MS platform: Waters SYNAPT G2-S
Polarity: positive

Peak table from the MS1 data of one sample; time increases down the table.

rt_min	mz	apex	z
12.84	277.2153	4.5e3	-
12.91	258.1092	6.3e3	-
12.97	601.2738	7.7e3	-
12.97	189.1638	7.5e3	-
12.97	305.2457	4.9e3	-
13.05	293.2249	8.3e3	-
13.05	227.1792	2.1e3	-
13.11	374.2677	6.6e3	-
13.11	584.2361	6.3e3	-
13.11	279.2308	5.9e3	-
13.11	527.3153	5.9e3	-
13.11	838.5571	5.1e3	-
13.11	723.4940	4.9e3	-
13.11	664.4120	3.6e3	-
13.11	703.5692	3.3e3	-
13.11	213.1631	1.9e3	-
13.20	522.2791	7.9e3	-
13.20	547.3278	7.0e3	-
13.20	243.2102	6.1e3	-
13.20	261.2207	5.9e3	-
13.20	798.5654	2.6e3	-
13.26	135.1168	7.2e3	-
13.26	567.3208	6.7e3	-
13.26	121.1015	6.3e3	-
13.26	149.1326	5.1e3	-
13.26	421.2684	4.6e3	-
13.26	265.2517	4.3e3	-
13.26	816.5694	3.7e3	-
13.26	109.1015	3.5e3	-
13.26	129.0689	3.3e3	-
13.26	163.1483	2.9e3	-
13.26	107.0858	2.4e3	-
13.26	199.1480	2.4e3	-
13.26	786.5065	1.9e3	-
13.34	758.6131	7.4e3	-
13.34	627.5316	7.2e3	-
13.34	550.6258	6.2e3	1
13.34	572.2957	5.9e3	-
13.34	772.5813	5.4e3	1
13.34	814.5459	3.6e3	-
